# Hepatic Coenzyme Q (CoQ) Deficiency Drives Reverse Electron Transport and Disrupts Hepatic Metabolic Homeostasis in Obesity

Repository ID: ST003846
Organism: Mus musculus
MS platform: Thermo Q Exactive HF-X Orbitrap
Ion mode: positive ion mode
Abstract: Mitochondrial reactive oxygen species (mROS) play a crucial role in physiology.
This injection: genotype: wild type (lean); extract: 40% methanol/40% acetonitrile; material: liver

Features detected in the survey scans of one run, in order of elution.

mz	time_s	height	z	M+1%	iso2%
393.155	602	1.8e4	-	-	-
147.078	602	1.7e4	-	-	-
182.024	602	1.7e4	-	-	-
367.140	603	1.2e5	-	-	-
125.000	603	9.3e4	-	-	-
340.028	603	8.3e4	-	-	-
194.886	603	7.8e4	-	-	-
86.097	603	6.9e4	-	-	-
304.098	603	2.0e4	-	-	-
449.338	603	1.9e4	-	-	-
382.075	603	1.7e4	-	-	-
300.007	603	1.7e4	-	-	-
242.127	603	1.6e4	-	-	-
109.029	605	1.4e5	-	-	-
340.011	605	4.5e4	-	-	-
606.085	605	3.0e4	-	-	-
208.181	605	2.4e4	-	-	-
189.998	605	2.3e4	-	-	-
362.010	605	2.1e4	-	-	-
213.153	605	1.8e4	-	-	-
305.001	606	1.8e5	-	-	-
326.983	606	4.0e4	-	-	-
85.029	606	2.2e4	-	-	-
180.150	606	2.0e4	-	-	-
291.130	608	5.0e4	-	-	-
422.068	608	3.6e4	-	-	-
234.912	608	1.7e4	-	-	-
214.896	609	3.1e4	-	-	-
134.097	609	2.6e4	-	-	-
457.161	609	2.5e4	-	-	-
280.092	609	1.9e4	-	-	-
112.087	609	1.8e4	-	-	-
210.899	610	1.3e5	-	-	-
265.116	610	6.7e4	-	-	-
179.036	610	5.7e4	-	-	-
189.074	610	3.1e4	-	-	-
172.989	610	2.9e4	-	-	-
177.124	610	2.5e4	-	-	-
326.844	610	2.4e4	-	-	-
297.023	610	2.2e4	-	-	-
